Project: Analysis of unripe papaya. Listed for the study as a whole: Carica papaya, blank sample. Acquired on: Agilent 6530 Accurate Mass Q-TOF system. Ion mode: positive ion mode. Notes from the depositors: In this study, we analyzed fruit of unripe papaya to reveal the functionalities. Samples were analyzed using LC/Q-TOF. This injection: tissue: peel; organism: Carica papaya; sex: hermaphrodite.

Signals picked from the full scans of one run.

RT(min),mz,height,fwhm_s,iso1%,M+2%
1.99,294.004,2.5e3,8,-,-
2.00,262.104,1.9e3,7,-,-
2.00,247.089,1.4e3,4,-,-
2.00,188.092,1.1e3,2,-,-
2.00,220.084,2.3e3,2,-,-
2.00,396.037,2.1e3,2,-,-
2.00,198.968,2.1e3,7,-,-
2.00,379.091,1.9e3,3,-,-
2.00,269.129,1.3e3,3,-,-
2.00,392.039,1.3e3,7,-,-
2.00,209.032,1.3e3,4,-,-
2.01,203.050,2.1e3,2,-,-
2.01,328.108,1.9e3,8,-,-
2.01,271.075,2.7e3,4,-,-
2.01,109.028,2.7e3,7,-,-
2.01,118.085,2.6e3,7,-,-
2.01,410.050,2.3e3,6,-,-
2.01,326.118,2.2e3,7,-,-
2.01,128.069,2.2e3,7,-,-
2.01,191.099,1.6e3,5,-,-
2.02,117.099,2.6e3,2,-,-
2.02,149.060,2.5e3,2,-,-
2.02,371.084,2.2e3,5,-,-
2.02,186.075,1.7e3,9,-,-
2.02,712.700,1.4e3,4,-,-
2.02,288.058,1.3e3,3,-,-
2.02,577.106,2.7e3,6,-,-
2.02,307.010,2.2e3,5,-,-
2.02,189.086,2.4e3,5,-,-
2.02,155.973,2.1e3,8,-,-
2.02,100.075,2.1e3,6,-,-
2.02,218.096,1.4e3,2,-,-
2.02,73.029,1.2e3,9,-,-
2.03,289.557,3.0e3,3,32,-
2.03,277.001,2.8e3,8,-,-
2.03,370.584,2.5e3,5,-,-
2.03,712.199,2.2e3,4,39,-
2.03,276.118,1.6e3,7,-,-
2.03,837.135,3.0e3,5,-,-
2.03,161.093,2.7e3,6,-,-
2.03,115.039,2.4e3,6,-,-
2.03,396.034,2.3e3,9,-,-
2.03,427.150,1.6e3,3,-,-
2.03,168.063,1.3e3,3,-,-
2.03,114.951,1.3e3,2,-,-
2.04,233.982,2.2e3,7,-,-
2.04,427.156,1.2e3,2,-,-
2.05,182.982,1.5e3,9,-,-
2.05,126.954,1.4e3,2,-,-
2.05,362.152,1.3e3,2,-,-
2.05,139.967,1.3e3,3,-,-
2.05,261.039,2.4e3,2,-,-
2.05,140.061,1.7e3,6,-,-
2.05,458.184,1.5e3,4,-,-
2.05,323.141,1.5e3,8,-,-
2.06,260.107,1.6e3,3,-,-
2.06,177.108,2.0e3,1,-,-
2.07,443.047,1.7e3,9,-,-
2.07,200.014,1.2e3,2,-,-
2.07,130.974,2.1e3,10,-,-
2.07,193.932,1.7e3,2,-,-
2.09,158.080,1.5e3,7,-,-
2.10,122.053,2.2e3,7,-,-
2.10,155.975,1.8e3,7,-,-
2.10,115.086,1.6e3,1,-,-
2.10,113.079,1.6e3,5,-,-
2.10,260.109,1.6e3,4,-,-
2.11,307.109,1.1e3,2,-,-
2.11,109.943,1.2e3,3,-,-
2.11,275.157,1.2e3,7,-,-
2.12,157.097,1.4e3,7,-,-
2.12,260.112,1.3e3,5,-,-
2.12,125.963,1.2e3,3,-,-
2.12,132.117,1.7e3,2,-,-
2.12,154.970,1.6e3,2,-,-
2.12,156.972,1.2e3,2,-,-
2.12,159.071,1.4e3,2,-,-
2.13,348.070,2.0e3,8,-,-
2.13,279.129,1.4e3,2,-,-
2.13,200.002,1.4e3,2,-,-
2.13,115.089,1.4e3,4,-,-
2.13,112.957,1.5e3,1,-,-
2.14,325.115,1.8e3,2,-,-
2.15,301.139,2.1e3,8,-,-
2.15,294.173,2.0e3,4,-,-
2.16,114.054,1.2e3,5,-,-
2.17,279.123,1.8e3,4,-,-
2.17,114.981,1.7e3,3,-,-
2.17,155.972,1.1e3,4,-,-
2.17,154.967,2.0e3,4,-,-
2.17,122.054,2.5e3,6,-,-
2.17,159.970,1.5e3,7,-,-
2.17,77.501,1.4e3,14,-,-
2.17,114.978,1.4e3,5,-,-
2.18,320.152,1.7e3,4,-,-
2.18,116.976,1.3e3,9,-,-
2.18,156.973,1.2e3,3,-,-
2.19,445.182,1.5e3,4,-,-
2.19,193.070,2.0e3,5,-,-
2.20,143.036,1.3e3,2,-,-
2.20,147.073,2.1e3,11,-,-
2.20,109.945,1.7e3,10,-,-
2.20,139.966,1.6e3,5,-,-
2.20,310.115,1.2e3,2,-,-
2.21,98.014,1.4e3,2,-,-
2.21,154.970,1.3e3,1,-,-
2.21,206.102,1.3e3,3,-,-
2.21,129.054,1.2e3,4,-,-
2.21,100.932,1.7e3,5,-,-
2.21,238.038,1.4e3,4,-,-
2.22,186.961,1.6e3,4,-,-
2.22,161.055,1.2e3,5,-,-
2.22,203.113,1.6e3,5,-,-
2.22,271.084,2.0e3,6,-,-
2.22,277.105,1.4e3,5,-,-
2.24,116.975,1.2e3,3,-,-
2.24,100.937,1.6e3,4,-,-
2.26,295.115,2.8e3,2,-,-
2.26,150.078,2.3e3,7,-,-
2.26,128.071,1.6e3,7,-,-
2.26,98.011,1.3e3,3,-,-
2.27,309.127,1.5e3,3,-,-
2.28,381.115,3.0e3,6,-,-
2.28,139.969,1.6e3,5,-,-
2.28,70.958,1.5e3,23,-,-
2.28,116.977,1.2e3,11,-,-
2.29,99.927,1.9e3,14,-,-
2.29,129.969,1.4e3,9,-,-
2.29,300.128,1.5e3,5,-,-
2.29,111.984,2.3e3,18,-,-
2.30,124.963,1.3e3,20,-,-
2.30,277.102,1.2e3,4,-,-
2.31,99.968,1.4e3,19,-,-
2.31,142.052,1.2e3,7,-,-
2.31,139.966,2.2e3,6,-,-
2.32,186.963,1.6e3,4,-,-
2.32,263.084,1.6e3,6,-,-
2.32,156.970,1.4e3,3,-,-
2.33,157.966,2.6e3,19,-,-
2.33,102.013,1.2e3,4,-,-
2.33,175.070,3.0e3,5,-,-
2.33,158.039,1.7e3,2,-,-
2.33,154.996,1.4e3,7,-,-
2.34,130.968,3.0e3,17,-,-
2.34,284.098,2.5e3,5,-,-
2.34,88.932,2.4e3,50,-,-
2.34,136.061,1.4e3,6,-,-
2.34,159.971,1.7e3,3,-,-
2.34,189.123,1.6e3,5,-,-
2.34,137.964,1.5e3,14,-,-
2.35,112.958,2.2e3,17,-,-
2.35,114.982,1.8e3,6,-,-
2.35,143.960,1.6e3,21,-,-
2.35,216.122,2.7e3,9,-,-
2.36,176.091,2.8e3,4,-,-
2.36,291.129,1.2e3,6,-,-
2.36,125.964,1.2e3,16,-,-
2.37,109.945,1.3e3,5,-,-
2.38,126.968,2.9e3,7,-,-
2.38,142.963,2.9e3,17,-,-
2.38,263.128,2.6e3,5,-,-
2.38,250.126,2.2e3,7,-,-
2.38,130.086,2.1e3,3,-,-
2.39,309.127,1.2e3,18,-,-
2.39,175.109,1.9e3,3,-,-
2.39,100.937,1.8e3,5,-,-
2.40,139.973,1.8e3,1,-,-
2.41,238.091,1.7e3,7,-,-
2.42,263.121,1.9e3,1,-,-
2.43,188.948,1.7e3,4,-,-
2.43,143.959,1.4e3,3,-,-
2.44,130.091,2.6e3,8,-,-
2.44,148.061,1.8e3,4,-,-
2.44,233.951,2.8e3,9,-,-
2.46,157.994,2.4e3,1,-,-
2.46,286.923,2.2e3,7,-,-
2.46,131.932,1.3e3,2,-,-
2.46,139.977,2.5e3,6,-,-
2.46,266.122,1.5e3,12,-,-
2.46,231.975,2.6e3,6,-,-
2.47,146.092,2.2e3,7,-,-
2.47,250.128,1.8e3,2,-,-
2.47,183.969,2.3e3,9,-,-
2.47,175.108,1.6e3,7,-,-
2.48,227.979,1.7e3,7,-,-
2.48,281.140,3.0e3,4,-,-
2.48,246.990,2.4e3,10,-,-
2.49,324.970,1.4e3,4,-,-
2.49,295.113,2.9e3,14,-,-
2.49,114.978,1.8e3,7,-,-
2.50,210.094,1.6e3,3,-,-
2.51,126.964,1.6e3,7,-,-
2.51,210.098,1.4e3,3,-,-
2.51,323.970,1.4e3,6,-,-
2.51,147.076,1.3e3,7,-,-
2.51,167.973,2.4e3,9,-,-
2.51,247.127,1.4e3,3,-,-
2.52,959.964,1.5e3,20,-,-
2.52,183.972,1.5e3,6,-,-
2.52,204.992,1.2e3,6,-,-
2.53,139.975,2.3e3,7,-,-
2.53,154.967,1.9e3,3,-,-
2.55,129.969,1.3e3,12,-,-
2.55,154.998,1.1e3,3,-,-
2.55,116.973,1.2e3,5,-,-
2.56,231.976,1.7e3,2,-,-
2.56,352.121,1.5e3,9,-,-
2.56,154.966,1.8e3,13,-,-
2.58,100.933,1.4e3,2,-,-
2.59,125.964,1.2e3,9,-,-
2.61,193.929,2.3e3,25,-,-
2.61,117.935,2.6e3,23,-,-
2.61,204.988,1.2e3,2,-,-
2.61,139.969,1.7e3,2,-,-
2.62,233.953,1.9e3,1,-,-
2.62,263.090,1.2e3,2,-,-
2.63,87.926,2.3e3,39,-,-
2.63,156.970,1.6e3,5,-,-
2.63,126.965,1.4e3,32,-,-
2.63,100.939,1.4e3,4,-,-
2.63,159.970,1.5e3,11,-,-
2.63,175.016,1.3e3,9,-,-
2.64,100.933,1.2e3,2,-,-
2.65,200.000,2.4e3,108,-,-
2.65,218.136,1.2e3,7,-,-
2.66,160.058,1.2e3,2,-,-
2.66,137.965,1.2e3,14,-,-
2.66,143.960,1.9e3,29,-,-
2.68,100.937,1.6e3,8,-,-
2.69,133.063,1.8e3,11,-,-
2.69,102.055,1.7e3,4,-,-
2.69,77.502,1.3e3,19,-,-
2.70,76.040,1.5e3,6,-,-
2.70,112.958,1.9e3,17,-,-
2.70,99.968,1.7e3,24,-,-
2.71,142.049,2.2e3,14,-,-
2.71,160.060,2.1e3,5,-,-
2.71,156.973,1.2e3,1,-,-
2.72,257.130,1.3e3,4,-,-
2.72,175.109,1.3e3,7,-,-
2.72,186.961,2.2e3,3,-,-
2.73,130.050,2.1e3,7,-,-
2.73,226.071,2.0e3,6,-,-
2.74,314.083,1.8e3,5,-,-
2.74,330.057,1.4e3,6,-,-
2.76,307.585,2.6e3,9,-,-
2.77,314.088,1.5e3,3,-,-
2.77,249.995,1.3e3,14,-,-
2.77,121.139,1.3e3,16,-,-
2.77,189.123,1.8e3,6,-,-
2.78,156.969,1.3e3,2,-,-
2.78,89.940,1.3e3,82,-,-
2.78,232.980,2.6e3,13,-,-
2.79,229.973,1.8e3,4,-,-
2.79,131.931,1.5e3,12,-,-
2.81,109.944,1.3e3,9,-,-
2.81,114.982,2.0e3,45,-,-
2.82,150.058,1.9e3,1,-,-
2.82,154.997,1.1e3,7,-,-
2.83,124.962,1.5e3,24,-,-
2.83,156.969,1.8e3,2,-,-
2.84,116.977,1.4e3,21,-,-
2.84,100.936,1.3e3,3,-,-
2.85,150.057,2.9e3,3,-,-
2.85,388.110,2.6e3,7,35,-
2.85,959.965,1.6e3,20,-,-
2.86,154.967,1.5e3,10,-,-
2.86,142.052,1.6e3,6,-,-
2.86,129.970,1.5e3,11,-,-
2.87,186.962,2.0e3,6,-,-
2.88,191.955,1.1e3,1,-,-
2.88,112.958,1.9e3,27,-,-
2.88,156.973,1.4e3,5,-,-
2.88,469.132,1.2e3,3,-,-
2.89,206.065,1.2e3,4,-,-
2.90,139.966,1.6e3,2,-,-
2.90,133.063,1.3e3,2,-,-
2.90,152.057,1.5e3,5,-,-
2.90,259.094,3.0e3,3,-,-
2.91,304.060,2.2e3,4,-,-
2.91,224.998,1.2e3,2,-,-
2.91,84.046,2.6e3,4,-,-
2.91,446.151,1.9e3,4,-,-
2.91,260.163,1.9e3,2,-,-
2.91,200.054,1.7e3,5,-,-
2.91,351.174,1.3e3,3,-,-
2.91,113.034,1.2e3,3,-,-
2.91,207.086,1.1e3,2,-,-
2.92,241.153,2.7e3,3,-,-
2.92,326.124,2.6e3,4,-,-
2.92,219.134,1.7e3,4,-,-
2.92,119.050,1.5e3,3,-,-
2.92,157.049,1.3e3,3,-,-
2.92,286.050,1.3e3,3,-,-
2.92,284.099,1.2e3,2,-,-
2.92,203.144,2.8e3,4,-,-
2.93,345.141,2.0e3,4,-,-
2.93,289.059,1.6e3,2,-,-
2.93,184.134,1.5e3,1,-,-
2.93,137.075,1.4e3,4,-,-
2.93,109.948,1.1e3,1,-,-
2.93,203.147,2.6e3,5,-,-
2.93,230.136,1.6e3,1,-,-
2.93,322.108,1.2e3,3,-,-
2.94,203.101,1.6e3,4,-,-
2.94,175.016,1.3e3,17,-,-
2.95,139.965,1.5e3,1,-,-
2.95,109.945,1.2e3,1,-,-
2.96,249.995,1.7e3,9,-,-
2.96,100.938,1.2e3,2,-,-
2.97,133.066,1.8e3,9,-,-
2.97,149.045,1.7e3,5,-,-
2.98,186.960,1.5e3,4,-,-
2.98,159.971,1.4e3,4,-,-
2.98,129.971,1.2e3,5,-,-
2.99,172.975,1.3e3,4,-,-
2.99,99.968,1.2e3,29,-,-
3.00,193.931,1.7e3,10,-,-
3.00,99.927,1.6e3,37,-,-
3.00,154.967,1.3e3,7,-,-
3.00,159.968,1.2e3,1,-,-
3.01,142.961,2.3e3,7,-,-
3.01,191.954,1.6e3,12,-,-
3.02,131.930,1.5e3,26,-,-
3.02,206.101,1.3e3,4,-,-
3.04,114.055,1.5e3,6,-,-
3.05,87.100,1.2e3,4,-,-
3.05,193.928,1.8e3,2,-,-
3.05,143.959,1.4e3,9,-,-
3.07,172.969,1.3e3,5,-,-
3.09,100.932,1.2e3,9,-,-
3.10,122.053,2.6e3,20,-,-
3.10,249.994,1.5e3,3,-,-
3.10,149.044,1.3e3,13,-,-
3.11,186.958,1.4e3,3,-,-
3.12,139.968,1.5e3,6,-,-
3.12,295.157,1.3e3,3,-,-
3.13,159.967,1.3e3,2,-,-
3.15,154.967,1.2e3,2,-,-
3.16,124.962,1.4e3,23,-,-
3.16,77.502,1.2e3,13,-,-
3.17,109.944,1.6e3,9,-,-
3.17,186.962,1.6e3,5,-,-
3.17,100.933,1.2e3,2,-,-
3.18,172.972,1.2e3,6,-,-
3.19,249.995,2.0e3,30,-,-
3.24,176.928,1.7e3,2,-,-
3.24,182.982,3.0e3,19,-,-
3.24,154.968,1.4e3,4,-,-
3.24,98.013,1.1e3,3,-,-
3.25,116.978,1.2e3,9,-,-
3.26,111.984,2.1e3,25,-,-
3.26,249.992,1.6e3,2,-,-
3.27,126.964,1.2e3,12,-,-
3.28,186.960,1.8e3,1,-,-
3.29,442.180,1.9e3,8,-,-
3.29,143.960,1.4e3,9,-,-
3.29,142.965,1.4e3,1,-,-
3.30,133.066,1.7e3,16,-,-
3.31,193.929,1.3e3,15,-,-
3.32,129.969,1.3e3,25,-,-
3.32,229.159,1.2e3,1,-,-
3.33,139.966,1.4e3,4,-,-
3.34,149.044,1.3e3,8,-,-
3.37,434.238,1.2e3,10,-,-
3.37,191.954,1.5e3,5,-,-
3.39,176.930,2.2e3,48,-,-
3.39,186.962,1.4e3,4,-,-
3.39,100.932,1.5e3,4,-,-
3.39,156.971,1.2e3,8,-,-
3.40,114.979,1.6e3,3,-,-
3.41,191.956,1.4e3,2,-,-
3.42,98.010,1.2e3,4,-,-
3.42,133.065,1.5e3,5,-,-
3.44,100.937,1.2e3,1,-,-
3.44,99.926,1.4e3,8,-,-
3.46,131.930,1.3e3,6,-,-
3.46,139.966,1.6e3,11,-,-
3.46,149.043,1.2e3,2,-,-
3.49,133.066,1.3e3,11,-,-
3.49,172.975,1.3e3,2,-,-
3.49,99.968,1.3e3,26,-,-
3.51,116.978,1.2e3,12,-,-
3.55,193.929,1.2e3,2,-,-
3.57,172.973,1.4e3,6,-,-
3.58,112.957,2.3e3,38,-,-
3.58,143.957,1.3e3,3,-,-
3.59,154.967,1.2e3,4,-,-
3.60,193.928,1.2e3,3,-,-
3.61,143.960,1.6e3,8,-,-
3.61,109.944,1.5e3,32,-,-
3.61,137.964,1.3e3,20,-,-
3.62,186.959,1.5e3,7,-,-
3.63,139.969,1.7e3,5,-,-
3.64,959.964,1.6e3,20,-,-
3.66,159.968,1.5e3,14,-,-
3.66,140.954,2.7e3,29,-,-
3.66,122.053,2.4e3,20,-,-
3.66,249.997,1.4e3,2,-,-
3.68,149.044,1.2e3,1,-,-
